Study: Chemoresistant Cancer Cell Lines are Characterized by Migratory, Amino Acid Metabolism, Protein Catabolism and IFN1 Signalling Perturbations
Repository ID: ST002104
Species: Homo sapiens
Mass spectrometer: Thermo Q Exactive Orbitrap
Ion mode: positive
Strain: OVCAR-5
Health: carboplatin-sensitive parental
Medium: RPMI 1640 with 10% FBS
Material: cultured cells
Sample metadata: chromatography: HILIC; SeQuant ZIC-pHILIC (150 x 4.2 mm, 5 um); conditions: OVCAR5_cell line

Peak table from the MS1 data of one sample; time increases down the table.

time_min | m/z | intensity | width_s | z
4.85 | 156.0767 | 7.2e5 | 48 | -
4.87 | 91.0543 | 1.0e6 | 16 | -
4.87 | 146.9644 | 1.0e6 | 12 | -
4.88 | 186.1238 | 1.2e6 | 53 | -
4.88 | 298.2740 | 1.2e6 | 59 | -
4.90 | 146.9681 | 1.5e6 | 12 | -
4.90 | 239.1387 | 6.8e5 | 14 | -
4.91 | 147.0276 | 7.4e5 | 23 | -
4.91 | 180.0901 | 6.3e5 | 13 | -
4.91 | 242.7917 | 6.0e5 | 6 | -
4.93 | 136.0756 | 2.1e6 | 46 | -
4.93 | 144.9361 | 1.5e6 | 21 | -
4.93 | 114.0550 | 1.1e6 | 42 | -
4.93 | 208.0637 | 7.5e5 | 38 | -
4.93 | 114.0957 | 6.1e5 | 27 | -
4.93 | 297.0151 | 5.7e5 | 19 | -
4.94 | 144.9595 | 1.9e6 | 11 | -
4.94 | 301.2929 | 8.6e5 | 31 | -
4.94 | 145.0074 | 7.0e5 | 15 | -
4.94 | 752.4059 | 7.0e5 | 28 | -
4.94 | 164.9815 | 6.6e5 | 54 | -
4.97 | 144.9625 | 2.9e6 | 9 | -
4.97 | 145.0270 | 1.8e6 | 46 | -
4.97 | 146.9961 | 1.5e6 | 9 | -
4.97 | 146.9598 | 1.4e6 | 8 | -
4.97 | 144.9333 | 1.0e6 | 13 | -
4.97 | 147.0259 | 8.2e5 | 14 | -
4.97 | 235.0803 | 7.5e5 | 42 | -
4.99 | 150.1124 | 6.9e5 | 35 | -
4.99 | 813.6824 | 5.7e5 | 11 | -
5.00 | 87.5111 | 6.2e5 | 7 | -
5.02 | 145.0037 | 2.6e6 | 3 | -
5.03 | 300.2896 | 3.0e6 | 77 | -
5.03 | 348.7727 | 1.4e6 | 31 | -
5.03 | 288.2896 | 5.8e5 | 15 | -
5.05 | 130.9664 | 2.5e6 | 101 | -
5.05 | 215.0353 | 2.0e6 | 80 | -
5.05 | 132.1019 | 1.5e6 | 58 | -
5.05 | 192.1020 | 5.8e5 | 15 | -
5.06 | 147.9774 | 2.4e6 | 95 | -
5.06 | 424.7416 | 6.4e5 | 20 | -
5.08 | 144.9590 | 2.6e6 | 5 | -
5.08 | 146.9999 | 1.7e6 | 17 | -
5.08 | 132.9646 | 1.3e6 | 48 | -
5.08 | 250.0508 | 1.1e6 | 47 | -
5.08 | 146.9565 | 1.1e6 | 8 | -
5.08 | 233.9540 | 6.3e5 | 10 | -
5.09 | 175.1192 | 5.6e5 | 15 | -
5.11 | 212.8970 | 1.1e6 | 74 | -
5.11 | 809.5855 | 1.1e6 | 50 | -
5.11 | 138.0662 | 1.1e6 | 50 | -
5.11 | 509.1851 | 6.7e5 | 12 | -
5.13 | 146.9923 | 2.5e6 | 91 | -
5.13 | 146.9642 | 1.9e6 | 12 | -
5.13 | 471.3524 | 1.2e6 | 22 | -
5.13 | 282.2793 | 1.1e6 | 20 | -
5.13 | 146.9330 | 8.5e5 | 102 | -
5.16 | 211.1077 | 1.5e6 | 51 | -
5.16 | 174.0219 | 8.7e5 | 34 | -
5.16 | 235.8882 | 6.5e5 | 8 | -
5.17 | 123.9644 | 2.8e6 | 66 | -
5.17 | 95.0604 | 9.7e5 | 17 | -
5.19 | 180.0657 | 2.5e6 | 65 | -
5.19 | 105.0335 | 8.4e5 | 14 | -
5.19 | 224.9142 | 6.5e5 | 49 | -
5.19 | 642.6020 | 6.4e5 | 7 | -
5.20 | 360.0182 | 1.1e6 | 60 | -
5.20 | 436.2341 | 1.0e6 | 53 | -
5.20 | 153.8594 | 7.1e5 | 75 | -
5.20 | 335.8090 | 6.2e5 | 25 | -
5.22 | 131.9616 | 9.3e5 | 78 | -
5.22 | 496.3393 | 5.8e5 | 7 | -
5.26 | 144.9389 | 1.5e6 | 14 | -
5.26 | 106.0863 | 1.1e6 | 54 | -
5.26 | 790.6202 | 6.7e5 | 20 | -
5.26 | 221.0344 | 6.4e5 | 16 | -
5.28 | 151.0966 | 1.6e6 | 60 | -
5.28 | 161.0793 | 9.7e5 | 32 | -
5.28 | 235.9376 | 8.5e5 | 6 | -
5.28 | 174.0553 | 7.7e5 | 40 | -
5.28 | 206.0844 | 6.3e5 | 25 | -
5.29 | 217.0333 | 1.0e6 | 46 | -
5.29 | 87.3999 | 9.6e5 | 17 | -
5.29 | 279.1589 | 7.0e5 | 33 | -
5.31 | 119.0895 | 6.9e5 | 26 | -
5.32 | 196.8840 | 2.1e6 | 100 | -
5.32 | 144.9665 | 1.9e6 | 11 | -
5.32 | 246.8762 | 9.6e5 | 38 | -
5.32 | 422.7442 | 7.7e5 | 58 | -
5.32 | 298.1143 | 6.1e5 | 18 | -
5.34 | 233.9391 | 9.5e5 | 9 | -
5.34 | 522.3574 | 7.7e5 | 7 | -
5.37 | 362.0165 | 6.0e5 | 7 | -
5.38 | 168.1228 | 1.0e6 | 46 | -
5.38 | 301.2928 | 5.8e5 | 19 | -
5.40 | 146.9896 | 2.8e6 | 99 | -
5.40 | 299.1000 | 2.6e6 | 68 | -
5.40 | 147.0283 | 8.6e5 | 33 | -
5.46 | 375.0981 | 2.2e6 | 42 | -
5.47 | 136.0618 | 1.1e6 | 47 | -
5.47 | 172.1162 | 6.3e5 | 6 | -
5.49 | 233.9390 | 8.5e5 | 7 | -
5.49 | 193.0948 | 6.2e5 | 13 | -
5.50 | 642.6031 | 7.0e5 | 22 | -
5.52 | 509.1851 | 6.7e5 | 41 | -
5.53 | 147.0263 | 7.5e5 | 75 | -
5.55 | 144.9635 | 2.4e6 | 6 | -
5.55 | 146.9621 | 1.2e6 | 15 | -
5.56 | 235.8882 | 6.8e5 | 7 | -
5.58 | 144.9664 | 2.4e6 | 15 | -
5.58 | 176.0377 | 1.8e6 | 72 | -
5.58 | 810.5952 | 8.5e5 | 8 | -
5.58 | 463.6814 | 6.3e5 | 17 | -
5.59 | 238.9147 | 1.9e6 | 111 | -
5.59 | 90.0913 | 6.6e5 | 24 | -
5.61 | 144.9583 | 1.7e6 | 5 | -
5.61 | 147.0011 | 1.5e6 | 11 | -
5.61 | 144.9385 | 1.3e6 | 15 | -
5.61 | 146.9641 | 9.7e5 | 14 | -
5.61 | 146.9564 | 8.7e5 | 23 | -
5.61 | 233.9546 | 8.0e5 | 12 | -
5.61 | 175.0797 | 6.1e5 | 11 | -
5.64 | 240.7940 | 7.1e5 | 26 | -
5.66 | 244.8784 | 2.4e6 | 82 | -
5.67 | 190.1077 | 5.7e5 | 15 | -
5.70 | 145.0053 | 2.0e6 | 18 | -
5.70 | 333.8110 | 9.2e5 | 46 | -
5.70 | 147.0043 | 8.1e5 | 21 | -
5.72 | 235.9377 | 9.5e5 | 7 | -
5.72 | 785.5856 | 5.7e5 | 32 | -
5.75 | 145.0308 | 1.2e6 | 9 | -
5.76 | 151.8615 | 9.9e5 | 84 | -
5.76 | 335.8086 | 6.6e5 | 8 | -
5.76 | 172.1163 | 6.1e5 | 11 | -
5.78 | 146.9352 | 6.2e5 | 37 | -
5.84 | 144.9608 | 3.3e6 | 9 | -
5.84 | 146.9585 | 1.6e6 | 10 | -
5.84 | 146.9960 | 1.5e6 | 24 | -
5.85 | 242.7920 | 7.9e5 | 77 | -
5.88 | 144.9975 | 3.0e6 | 51 | -
5.88 | 147.0291 | 6.5e5 | 48 | -
5.88 | 224.9144 | 6.0e5 | 36 | -
5.90 | 298.0790 | 6.5e5 | 36 | -
5.91 | 300.0924 | 1.1e6 | 33 | -
5.91 | 422.7442 | 6.6e5 | 10 | -
5.93 | 144.9389 | 1.3e6 | 7 | -
5.94 | 146.9349 | 5.7e5 | 46 | -
5.96 | 87.3998 | 6.9e5 | 11 | -
5.97 | 424.7416 | 7.8e5 | 25 | -
5.97 | 287.8151 | 5.7e5 | 23 | -
6.03 | 145.0015 | 3.2e6 | 23 | -
6.03 | 147.0009 | 1.7e6 | 19 | -
6.05 | 144.9587 | 2.2e6 | 11 | -
6.05 | 356.0667 | 6.1e5 | 43 | -
6.06 | 242.8805 | 2.1e6 | 45 | -
6.06 | 130.0861 | 6.6e5 | 13 | -
6.06 | 224.1279 | 6.1e5 | 11 | -
6.08 | 372.7499 | 2.4e6 | 94 | -
6.10 | 285.8159 | 2.7e6 | 114 | -
6.10 | 233.9389 | 9.3e5 | 17 | -
6.10 | 87.3997 | 6.5e5 | 14 | -
6.10 | 212.0846 | 6.1e5 | 5 | -
6.10 | 335.8090 | 6.0e5 | 30 | -
6.11 | 412.7827 | 1.9e6 | 93 | -
6.11 | 376.7475 | 7.3e5 | 32 | -
6.14 | 475.3259 | 7.1e5 | 8 | -
6.19 | 146.9616 | 1.8e6 | 12 | -
6.19 | 233.8757 | 8.8e5 | 13 | -
6.19 | 233.9605 | 7.2e5 | 11 | -
6.19 | 235.9586 | 6.6e5 | 14 | -
6.22 | 374.7483 | 1.8e6 | 94 | -
6.22 | 233.9337 | 6.5e5 | 11 | -
6.26 | 146.9924 | 1.6e6 | 44 | -
6.26 | 87.3997 | 6.5e5 | 8 | -
6.26 | 513.6754 | 5.6e5 | 29 | -
6.28 | 147.0037 | 9.5e5 | 11 | -
6.31 | 190.0897 | 1.5e6 | 36 | -
6.32 | 416.7791 | 2.2e6 | 93 | -
6.32 | 326.8288 | 6.5e5 | 5 | -
6.37 | 171.1489 | 6.6e5 | 15 | -
6.40 | 204.1228 | 6.0e5 | 6 | -
6.41 | 145.0013 | 2.1e6 | 16 | -
6.41 | 147.0000 | 9.3e5 | 15 | -
6.41 | 331.1087 | 6.9e5 | 35 | -
6.46 | 370.7526 | 1.6e6 | 77 | -
6.46 | 149.1325 | 6.3e5 | 28 | -
6.47 | 146.9849 | 2.4e6 | 5 | -
6.47 | 146.9962 | 8.4e5 | 20 | -
6.49 | 168.0688 | 7.9e5 | 19 | -
6.49 | 233.8905 | 6.5e5 | 22 | -
6.52 | 146.9682 | 1.1e6 | 36 | -
6.53 | 414.7810 | 3.3e6 | 99 | -
6.53 | 146.9640 | 8.1e5 | 11 | -
6.53 | 145.0298 | 7.4e5 | 15 | -
6.53 | 392.2878 | 7.3e5 | 6 | -
6.53 | 734.5629 | 6.0e5 | 19 | -
6.55 | 144.9726 | 2.5e6 | 8 | -
6.55 | 419.7729 | 9.9e5 | 55 | -
6.55 | 326.8233 | 5.7e5 | 5 | -
6.57 | 288.2531 | 2.3e6 | 74 | -
6.57 | 276.1956 | 2.0e6 | 75 | -
6.57 | 151.0966 | 1.4e6 | 11 | -
6.57 | 168.1229 | 1.1e6 | 6 | -
6.61 | 589.6453 | 2.2e6 | 48 | -
6.61 | 383.2173 | 1.6e6 | 72 | 1
6.61 | 134.0812 | 1.4e6 | 25 | -
6.63 | 144.9624 | 2.5e6 | 14 | -
6.63 | 145.0047 | 2.1e6 | 7 | -
6.63 | 146.9600 | 1.3e6 | 10 | -
6.63 | 147.0035 | 9.1e5 | 12 | -
6.63 | 233.9605 | 6.1e5 | 5 | -
6.64 | 279.1590 | 7.3e5 | 65 | -
6.64 | 313.1756 | 5.7e5 | 31 | -
6.66 | 862.4332 | 6.4e5 | 14 | -
6.67 | 257.1495 | 2.0e6 | 48 | -
6.67 | 508.7061 | 1.7e6 | 70 | -
6.69 | 813.6820 | 7.0e5 | 16 | -
6.69 | 146.9645 | 6.2e5 | 15 | -
6.70 | 505.7120 | 1.7e6 | 70 | -
6.70 | 130.1590 | 1.2e6 | 78 | -
6.70 | 418.7769 | 1.0e6 | 54 | -
6.70 | 507.7101 | 7.6e5 | 53 | -
6.72 | 232.1906 | 9.5e5 | 40 | -
6.72 | 592.6455 | 7.0e5 | 47 | -
6.76 | 356.0665 | 7.0e5 | 19 | -
6.78 | 147.0003 | 7.3e5 | 10 | -
6.79 | 244.1904 | 7.8e5 | 24 | -
6.85 | 597.6382 | 1.3e6 | 37 | -
6.85 | 459.6861 | 6.5e5 | 42 | -
6.85 | 144.9382 | 6.5e5 | 13 | -
6.87 | 388.2526 | 1.2e6 | 21 | -
6.87 | 860.4368 | 6.6e5 | 8 | -
6.87 | 693.1282 | 5.8e5 | 8 | -
6.88 | 704.5771 | 6.7e5 | 31 | -
6.88 | 482.3600 | 5.9e5 | 13 | -
6.90 | 771.5054 | 1.3e6 | 34 | -
6.90 | 342.2656 | 6.5e5 | 10 | -
6.91 | 144.9622 | 2.2e6 | 15 | -
6.91 | 686.5693 | 1.2e6 | 39 | -
6.91 | 146.9601 | 1.0e6 | 12 | -
6.93 | 410.3264 | 3.7e6 | 17 | 1
6.93 | 684.5717 | 2.0e6 | 45 | -
6.93 | 400.2438 | 1.9e6 | 60 | -
6.94 | 276.7279 | 2.0e6 | 12 | -
6.94 | 604.1977 | 1.0e6 | 14 | -
6.94 | 340.1893 | 8.2e5 | 11 | -
6.94 | 147.0035 | 6.8e5 | 10 | -
6.94 | 701.5541 | 6.8e5 | 32 | -
6.96 | 682.5734 | 2.8e6 | 49 | -
6.96 | 85.0639 | 5.9e5 | 14 | -
6.97 | 595.6400 | 3.5e6 | 53 | -
6.97 | 357.2795 | 1.2e6 | 10 | -
6.97 | 461.6842 | 1.2e6 | 55 | -
6.97 | 616.3451 | 9.0e5 | 19 | -
6.97 | 862.4356 | 8.6e5 | 11 | -
6.97 | 775.5019 | 7.2e5 | 35 | -
6.97 | 151.8616 | 5.8e5 | 5 | -
6.99 | 351.2501 | 2.8e6 | 12 | 2
6.99 | 724.5694 | 1.1e6 | 12 | -
6.99 | 784.0597 | 1.0e6 | 12 | -
6.99 | 678.5769 | 8.8e5 | 15 | -
6.99 | 356.2795 | 8.2e5 | 12 | -
6.99 | 100.1115 | 7.8e5 | 5 | -
7.00 | 331.2536 | 1.5e6 | 15 | -
7.00 | 453.4692 | 1.0e6 | 15 | -
7.00 | 277.2295 | 6.9e5 | 7 | -
7.02 | 227.6770 | 1.5e6 | 19 | -
7.02 | 464.3345 | 1.1e6 | 5 | -
7.04 | 461.8568 | 1.6e6 | 10 | -
7.04 | 340.2169 | 1.5e6 | 23 | -
7.04 | 566.4265 | 5.8e5 | 9 | -
7.05 | 195.1229 | 2.5e6 | 18 | -
7.05 | 680.5720 | 2.4e6 | 43 | 1
7.05 | 113.3347 | 1.4e6 | 11 | -
7.05 | 905.6779 | 1.2e6 | 8 | -
7.05 | 773.5041 | 1.1e6 | 41 | -
7.07 | 100.1123 | 2.7e6 | 5 | -
7.07 | 272.2331 | 2.5e6 | 7 | -
7.07 | 421.0548 | 1.3e6 | 5 | -
7.07 | 216.1595 | 1.2e6 | 8 | -
7.07 | 316.2845 | 1.1e6 | 17 | -
7.07 | 330.1234 | 8.5e5 | 7 | -
7.08 | 209.1648 | 3.5e6 | 5 | -
7.08 | 325.1220 | 3.1e6 | 5 | -
7.08 | 267.1452 | 3.1e6 | 5 | -
7.08 | 338.1168 | 1.8e6 | 4 | -
7.08 | 155.1179 | 1.2e6 | 5 | -
7.10 | 91.0543 | 2.6e6 | 4 | -
7.10 | 239.1390 | 2.4e6 | 5 | -
7.10 | 356.2539 | 1.9e6 | 5 | -
7.10 | 232.1181 | 1.8e6 | 4 | -
7.10 | 202.0871 | 1.6e6 | 5 | -
7.10 | 161.0709 | 1.2e6 | 4 | -
7.10 | 332.3306 | 9.6e5 | 6 | -
7.10 | 322.8671 | 8.8e5 | 5 | -
7.11 | 217.1068 | 3.9e6 | 3 | -
7.11 | 252.1440 | 3.7e6 | 3 | -
7.11 | 515.1694 | 3.7e6 | 3 | -
7.11 | 211.1078 | 3.7e6 | 5 | -
7.11 | 393.2599 | 3.3e6 | 4 | -
7.11 | 526.3720 | 2.7e6 | 3 | -
7.11 | 130.0863 | 2.6e6 | 5 | -
7.11 | 229.1547 | 2.3e6 | 4 | -
7.11 | 235.1175 | 2.2e6 | 4 | -
7.11 | 380.1738 | 1.9e6 | 5 | -
7.11 | 260.1855 | 1.8e6 | 5 | -
7.11 | 598.4162 | 1.6e6 | 5 | -
7.11 | 287.1237 | 1.4e6 | 4 | -
7.11 | 204.0689 | 1.2e6 | 5 | -
7.11 | 92.0581 | 7.0e5 | 14 | -
7.13 | 105.0335 | 3.6e6 | 4 | -
7.13 | 362.0166 | 3.5e6 | 5 | -
7.13 | 150.0583 | 3.2e6 | 4 | -
7.13 | 160.0968 | 2.8e6 | 5 | -
7.13 | 190.1075 | 2.3e6 | 5 | -
7.13 | 184.0969 | 1.8e6 | 5 | -
7.13 | 304.2996 | 1.8e6 | 7 | -
7.13 | 170.1175 | 1.2e6 | 5 | -
7.13 | 188.0920 | 9.5e5 | 7 | -
7.14 | 509.1849 | 3.7e6 | 5 | -
7.14 | 131.0162 | 2.8e6 | 6 | -
7.14 | 168.0896 | 2.4e6 | 4 | -
7.14 | 124.0522 | 1.8e6 | 4 | -
7.14 | 247.1075 | 1.6e6 | 4 | -
7.14 | 144.9595 | 1.5e6 | 6 | -
7.14 | 290.1021 | 1.1e6 | 6 | -
7.14 | 324.0929 | 1.0e6 | 5 | -
7.16 | 130.0322 | 1.1e6 | 7 | -
7.17 | 581.9673 | 1.7e6 | 17 | -
7.17 | 400.2438 | 1.6e6 | 21 | -
7.19 | 146.0813 | 1.1e6 | 13 | -
7.19 | 233.8906 | 7.2e5 | 5 | -
7.20 | 85.0283 | 1.1e6 | 4 | -
7.22 | 180.0447 | 1.0e6 | 14 | -
7.23 | 772.6202 | 9.9e5 | 16 | -
7.23 | 620.9921 | 7.1e5 | 11 | -
7.23 | 187.0968 | 6.6e5 | 15 | -
7.25 | 517.0396 | 1.1e6 | 15 | -
7.25 | 418.7771 | 7.6e5 | 9 | -
7.25 | 176.0916 | 5.8e5 | 5 | -
7.26 | 579.9695 | 1.7e6 | 16 | -
7.26 | 370.7533 | 1.1e6 | 26 | -
7.26 | 518.0442 | 1.0e6 | 16 | -
7.26 | 250.0933 | 9.0e5 | 10 | -
7.26 | 85.0280 | 8.6e5 | 5 | -
7.26 | 784.5782 | 5.9e5 | 6 | -
7.28 | 478.1074 | 1.4e6 | 16 | -
7.28 | 318.3001 | 8.0e5 | 16 | -
7.28 | 246.1278 | 7.7e5 | 7 | -
7.28 | 789.6140 | 7.1e5 | 33 | -
7.28 | 597.6376 | 7.0e5 | 5 | -
7.28 | 212.0613 | 5.7e5 | 6 | -
7.29 | 145.0046 | 3.0e6 | 16 | -
7.29 | 144.9569 | 9.0e5 | 8 | -
7.31 | 144.9624 | 3.6e6 | 11 | -
7.31 | 160.0426 | 2.6e6 | 19 | -
7.31 | 146.9608 | 1.5e6 | 10 | -
7.31 | 147.0030 | 1.3e6 | 9 | -
7.31 | 233.8756 | 9.2e5 | 7 | -
7.31 | 233.9601 | 7.0e5 | 7 | -
7.31 | 235.8734 | 6.9e5 | 7 | -
7.32 | 748.6104 | 7.2e5 | 8 | -
7.32 | 113.0710 | 7.1e5 | 26 | -
7.34 | 383.2174 | 1.4e6 | 113 | -
7.34 | 619.9872 | 1.4e6 | 14 | -
7.34 | 621.9860 | 1.4e6 | 16 | 1
7.34 | 814.6292 | 8.6e5 | 22 | -
7.34 | 340.7390 | 6.1e5 | 5 | -
7.35 | 145.0262 | 1.1e6 | 13 | -
7.37 | 104.0707 | 1.5e6 | 34 | -
7.37 | 147.0764 | 1.4e6 | 13 | -
7.37 | 146.9575 | 1.1e6 | 16 | -
7.37 | 762.5895 | 7.5e5 | 18 | -
7.37 | 235.8884 | 6.7e5 | 15 | -
7.40 | 172.1163 | 6.9e5 | 25 | -
7.41 | 368.1385 | 7.5e5 | 24 | -
7.41 | 235.0803 | 6.4e5 | 24 | -
7.41 | 374.2362 | 6.3e5 | 11 | -
7.41 | 249.1850 | 6.1e5 | 10 | -
7.41 | 682.5178 | 5.8e5 | 11 | -
7.43 | 147.0297 | 6.4e5 | 38 | -
7.43 | 336.1805 | 6.0e5 | 11 | -
7.45 | 174.0584 | 3.2e6 | 14 | -
7.45 | 145.0295 | 1.3e6 | 49 | -
7.45 | 351.2502 | 1.1e6 | 44 | -
7.45 | 140.0820 | 8.6e5 | 15 | -
7.45 | 103.9505 | 5.6e5 | 8 | -
7.46 | 356.2795 | 8.0e5 | 80 | -
7.48 | 146.9645 | 8.2e5 | 16 | -
7.49 | 240.7938 | 7.9e5 | 16 | -
7.49 | 147.0262 | 6.4e5 | 78 | -
7.52 | 254.0691 | 7.9e5 | 15 | -
7.54 | 242.1133 | 1.2e6 | 32 | -
7.54 | 242.8805 | 8.4e5 | 16 | -
7.54 | 154.0502 | 6.6e5 | 19 | -
7.55 | 250.0509 | 1.2e6 | 26 | -
7.57 | 242.7923 | 8.9e5 | 18 | -
7.58 | 215.0354 | 1.4e6 | 41 | -
7.58 | 330.1235 | 1.3e6 | 16 | -
7.58 | 224.0587 | 7.4e5 | 20 | -
